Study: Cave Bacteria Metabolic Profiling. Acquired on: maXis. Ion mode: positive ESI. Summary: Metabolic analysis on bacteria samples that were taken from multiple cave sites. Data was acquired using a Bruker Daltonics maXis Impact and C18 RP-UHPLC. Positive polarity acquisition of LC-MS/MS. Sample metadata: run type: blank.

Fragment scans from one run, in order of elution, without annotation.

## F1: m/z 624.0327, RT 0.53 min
622.0284 100
540.0054 15
477.9888 6
558.0147 5
455.9866 5
393.9694 4
475.9924 4
415.9705 3

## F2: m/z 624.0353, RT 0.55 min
622.0287 100
540.0052 15
477.9874 6
558.0154 5
393.9691 4
624.0334 4
455.9875 3
475.9922 3

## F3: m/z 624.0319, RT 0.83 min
622.0290 100
540.0044 12
477.9873 5
558.0153 4
475.9920 3
393.9677 3

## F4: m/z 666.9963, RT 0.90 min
622.0262 100
623.0264 44
540.0113 21
477.9930 8
192.9489 6
435.5060 5
622.1812 5
558.0053 5
266.9600 5
588.2859 5
578.8648 5
194.9447 5
601.9970 5
582.0303 5
539.8464 5
602.0349 5
230.9654 4
397.1165 4

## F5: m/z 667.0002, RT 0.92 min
622.0272 100
623.0239 23
540.0093 12
622.1327 10
558.0181 8
477.9873 6
624.0336 5
285.9612 5
434.1051 5
558.0556 5
601.9965 5
356.8690 5
475.9734 5
291.9395 5
375.2170 5
393.9421 5
417.9572 5
538.1159 5

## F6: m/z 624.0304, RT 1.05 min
622.0286 100
540.0037 11
477.9865 5
558.0177 5
393.9693 4

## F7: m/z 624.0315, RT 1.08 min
622.0284 100
540.0048 12
477.9875 5
558.0154 4

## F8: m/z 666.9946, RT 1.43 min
622.0258 100
623.0272 22
640.9885 18
375.1476 12
403.0565 11
539.9984 11
110.0768 10
479.0496 9
624.1858 9
455.9893 9
229.1594 9
251.0846 9
432.2227 9
244.1813 8
348.8449 8
374.9436 8
165.0310 8
410.1589 8

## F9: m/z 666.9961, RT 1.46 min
622.0284 100
602.0261 23
477.9884 17
319.0481 15
460.1108 12
624.0286 11
341.2425 11
423.6574 11
592.1055 11
585.9787 10
228.1261 10
558.0114 10
413.1877 9
575.1070 9
276.2401 9
335.0652 9
474.9513 9
213.1086 9

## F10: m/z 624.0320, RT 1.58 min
622.0280 100
540.0040 12
477.9873 5
558.0151 4

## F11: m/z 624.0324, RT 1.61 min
622.0280 100
540.0045 11
477.9876 6
558.0143 4
475.9915 3
393.9698 3

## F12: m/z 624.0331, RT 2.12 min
622.0284 100
540.0046 14
477.9880 7
558.0155 5
475.9925 4
393.9696 4
455.9852 3

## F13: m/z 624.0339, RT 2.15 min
622.0284 100
540.0046 15
477.9892 6
558.0143 4
393.9705 4
413.9759 3
475.9939 3

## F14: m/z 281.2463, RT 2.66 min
149.0231 100
105.0660 21
121.0305 17
95.0824 15
109.0984 14
199.1217 13
149.1282 12
133.1010 11
107.0888 11
163.1494 10
94.0733 10
141.1273 10
119.0884 10
137.1350 9
253.1237 9
165.1614 9
179.0897 9
279.1951 9

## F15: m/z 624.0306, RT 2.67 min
622.0290 100
540.0052 14
477.9880 6
558.0135 6
475.9928 4
393.9702 4
327.2288 3
624.0319 3

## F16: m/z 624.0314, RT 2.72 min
622.0284 100
540.0036 11
477.9883 5
558.0139 4
475.9921 3
393.9678 3

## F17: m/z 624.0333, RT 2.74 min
622.0282 100
540.0048 12
477.9872 5
558.0140 4
475.9915 3
393.9687 3

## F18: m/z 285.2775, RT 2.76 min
107.0863 100
189.1273 88
119.0833 88
199.1142 53
129.0721 52
283.2062 51
135.1160 50
199.1464 50
203.1707 47
155.0852 47
168.0912 45
123.1167 44
185.1280 44
157.0996 43
175.1165 43
253.1611 40
194.0989 39
147.0884 38

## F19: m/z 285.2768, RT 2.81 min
215.1429 100
105.0669 92
163.1074 88
107.0834 84
283.2050 83
173.1335 78
270.1987 74
143.0904 72
95.0860 70
119.0856 70
133.1015 70
243.1756 68
135.0800 67
201.1281 67
192.1900 67
109.1032 66
128.0578 66
201.1672 66

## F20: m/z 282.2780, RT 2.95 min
131.0870 100
135.1165 84
169.1022 67
148.1284 63
145.1003 60
159.1143 53
171.1162 53
167.1393 52
172.0827 50
209.1247 50
163.1110 47
203.1402 44
211.1546 44
107.0836 43
155.0821 43
157.1023 40
133.1006 37
225.1170 35

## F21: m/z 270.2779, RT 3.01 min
258.1945 100
270.2739 55
171.1189 47
188.1162 42
131.0831 40
201.1618 39
145.1010 38
189.1260 35
211.1466 28
107.0469 27
149.0961 27
143.0868 25
159.1142 25
175.1521 25
142.0781 24
147.1169 24
135.0792 24
175.1104 23

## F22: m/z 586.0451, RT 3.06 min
558.0090 100
475.9951 15
586.0509 14
138.0508 14
301.1368 13
559.0320 12
119.0579 12
315.2112 11
455.9951 11
373.9668 11
386.6538 11
177.1213 11
313.2274 11
558.0933 11
299.1486 10
163.1138 10
225.9213 10
293.9559 10

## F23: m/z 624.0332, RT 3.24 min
622.0289 100
540.0055 14
477.9898 6
558.0154 6
475.9952 4
393.9689 4
455.9856 4
624.0314 4

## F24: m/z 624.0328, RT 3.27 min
622.0289 100
540.0057 16
477.9898 6
558.0158 5
393.9671 4
475.9930 4
455.9870 4
413.9767 3

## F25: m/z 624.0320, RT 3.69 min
622.0290 100
540.0061 15
477.9897 8
558.0142 6
393.9709 5
475.9925 5
415.9710 5
455.9873 4
624.0317 4

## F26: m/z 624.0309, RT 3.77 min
622.0289 100
540.0052 15
477.9868 7
393.9701 6
558.0166 5
475.9939 4
455.9865 4
415.9744 3

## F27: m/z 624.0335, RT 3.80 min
622.0297 100
540.0065 13
477.9886 6
558.0159 6
393.9695 4
455.9868 3
475.9928 3
624.0306 3

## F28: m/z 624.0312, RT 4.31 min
622.0295 100
540.0056 13
477.9873 5
558.0159 4
393.9689 4
475.9916 4

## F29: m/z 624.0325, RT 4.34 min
622.0286 100
540.0052 12
477.9874 5
558.0149 4
475.9922 3
393.9677 3

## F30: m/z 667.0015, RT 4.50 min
622.0270 100
602.0187 16
540.0004 12
623.0210 12
624.0358 11
464.3331 9
177.0868 9
217.1113 9
415.9682 9
200.1101 8
413.7940 8
620.9273 8
637.7466 8
166.0617 8
226.1513 8
230.1143 8
290.9348 8
317.1370 8

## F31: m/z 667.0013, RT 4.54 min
622.0252 100
623.0270 18
540.0197 11
173.0890 7
511.6680 7
422.8559 7
579.1181 7
314.1214 7
351.8586 7
433.2481 6
143.1225 6
502.7551 6
615.1653 6
169.9987 6
617.7909 6
97.9863 6
266.1259 6
329.1498 6

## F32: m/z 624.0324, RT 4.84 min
622.0282 100
540.0044 11
477.9873 5
558.0149 5
475.9927 3

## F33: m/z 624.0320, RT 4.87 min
622.0290 100
540.0048 11
477.9884 5
558.0132 5
393.9688 3

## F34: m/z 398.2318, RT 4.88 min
115.9585 100
133.9678 23
331.9662 16
229.9217 15
393.9718 14
247.9279 14
113.9641 13
269.9330 13
311.9389 12
333.9617 11
307.9761 11
353.9523 11
271.9280 10
289.9479 10
116.9618 9
267.9435 9
395.9599 9
326.9859 9

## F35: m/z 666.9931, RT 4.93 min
622.0274 100
623.0267 18
539.9949 11
331.9434 8
478.0205 7
558.0259 6
359.2648 6
264.9274 6
559.0153 6
321.1677 5
486.9433 5
415.4008 5
228.9097 5
520.0164 5
524.4671 5
488.0097 5
511.7894 5
213.1695 5

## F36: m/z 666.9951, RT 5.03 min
622.0279 100
623.0329 20
539.9997 18
602.0211 12
477.9893 7
516.0026 6
643.3003 6
623.2920 6
377.1174 6
301.2043 6
481.8946 6
476.0030 5
561.9972 5
292.9035 5
411.9998 5
469.9007 5
523.7025 5
354.9675 5

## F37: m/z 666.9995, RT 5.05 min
622.0262 100
623.0333 16
477.9701 13
413.9779 12
540.0150 10
624.0294 10
425.4842 8
602.0234 8
363.8040 7
250.9114 7
102.0715 7
483.7335 7
436.8386 6
136.8971 6
435.2861 6
544.8087 6
557.9998 6
204.9726 6

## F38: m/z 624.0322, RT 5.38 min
622.0292 100
540.0043 13
477.9875 6
558.0157 5
475.9919 3
455.9860 3
393.9689 3

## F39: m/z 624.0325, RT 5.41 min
622.0290 100
540.0047 12
477.9888 5
558.0153 4
475.9903 3
393.9691 3

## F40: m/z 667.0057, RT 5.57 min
622.0286 100
539.9967 17
623.0124 12
549.9566 9
575.2213 9
640.2739 9
319.9398 9
395.1935 9
569.2111 9
164.9211 9
438.1230 9
553.3694 9
229.1473 8
359.8716 8
399.0477 8
200.1409 8
485.2344 8
360.0714 7

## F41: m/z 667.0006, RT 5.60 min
622.0303 100
623.0315 21
201.1348 14
540.0094 13
540.9988 12
267.1094 11
362.9891 11
601.9929 11
420.9776 10
498.0105 10
197.1656 10
169.0953 10
233.0786 10
323.0726 10
326.2638 10
431.1982 10
210.8569 10
220.1591 10

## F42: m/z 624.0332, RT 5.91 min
622.0289 100
540.0048 13
477.9879 6
558.0153 5
393.9721 4
475.9926 3
455.9872 3
624.0352 3

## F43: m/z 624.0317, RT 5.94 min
622.0294 100
540.0043 13
477.9864 7
558.0146 5
393.9704 4
475.9915 3

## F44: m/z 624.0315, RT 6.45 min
622.0289 100
540.0032 16
477.9876 7
558.0163 6
393.9684 5
475.9949 4
415.9710 3
455.9878 3

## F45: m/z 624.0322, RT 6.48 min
622.0283 100
540.0042 16
477.9876 7
558.0161 6
475.9910 4
393.9696 4
455.9880 3

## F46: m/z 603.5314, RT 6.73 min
327.2274 100
328.2318 23
297.2359 20
301.1382 17
321.2350 14
265.2452 11
322.2480 9
307.2263 9
305.2588 7
109.1008 7
298.2438 7
57.0756 6
302.1488 6
303.1358 6
347.2020 6
146.0863 6
153.1218 6
329.2401 6

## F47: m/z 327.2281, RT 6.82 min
327.2277 100
325.2162 18
285.2771 14
163.1439 13
265.2545 12
119.0924 11
281.2340 10
167.8618 10
174.9662 10
93.0674 10
107.0837 10
201.1317 10
139.1032 10
109.0987 10
148.0798 9
191.1816 9
207.0638 9
325.2768 9

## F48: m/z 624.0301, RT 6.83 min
622.0278 100
540.0037 11
477.9878 5
558.0150 3
393.9689 3
475.9929 3

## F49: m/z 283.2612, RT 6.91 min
197.1320 100
121.1001 87
107.0873 77
133.1036 71
211.1437 67
119.0881 66
159.1125 63
183.1161 62
141.0704 61
199.1458 58
201.1216 57
177.1301 56
143.0852 55
171.0824 55
169.1012 55
225.1703 53
185.1296 52
215.1450 52

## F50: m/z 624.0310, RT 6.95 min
622.0287 100
540.0045 12
477.9869 6
558.0134 4
475.9925 3
624.0346 3

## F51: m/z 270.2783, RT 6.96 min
270.2772 100
215.1445 84
145.0998 84
169.1054 82
135.0833 73
258.1974 60
171.0795 60
201.1609 58
133.0976 57
159.1135 57
111.0848 57
199.1446 41
186.1092 38
217.1560 36
117.0720 35
122.1115 35
161.1623 35
268.2540 34

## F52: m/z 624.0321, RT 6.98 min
622.0280 100
540.0048 15
477.9874 6
558.0125 5
393.9695 4
475.9931 3
455.9842 3

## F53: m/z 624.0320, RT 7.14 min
622.0286 100
540.0051 13
477.9873 7
558.0135 5
455.9862 4
475.9905 4
624.0325 3

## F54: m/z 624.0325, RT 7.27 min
622.0290 100
540.0052 13
558.0149 6
477.9883 5
393.9685 4
413.9765 4
475.9904 4
455.9871 3
624.0357 3

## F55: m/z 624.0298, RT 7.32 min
622.0291 100
540.0056 14
477.9888 7
558.0140 6
393.9705 4
624.0353 3
475.9933 3
455.9887 3
415.9713 3

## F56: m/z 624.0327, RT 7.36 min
622.0294 100
540.0049 16
477.9899 7
558.0173 7
393.9713 4
413.9758 4
475.9909 3
455.9865 3
415.9748 3
331.9527 3

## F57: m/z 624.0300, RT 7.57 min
622.0294 100
540.0042 14
477.9885 6
475.9920 5
455.9864 5
558.0140 5
393.9717 4
624.0325 3

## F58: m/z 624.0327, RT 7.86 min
622.0287 100
540.0047 15
477.9872 7
558.0161 6
393.9705 4
475.9929 4
455.9856 3
624.0333 3

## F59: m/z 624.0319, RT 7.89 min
622.0286 100
540.0061 17
477.9892 7
558.0155 5
455.9826 4
475.9920 4
393.9686 4
413.9758 4
624.0351 3

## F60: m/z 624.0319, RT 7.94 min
622.0292 100
540.0050 16
477.9874 7
558.0181 7
393.9702 5
475.9925 5
455.9841 5
541.0071 3
415.9711 3
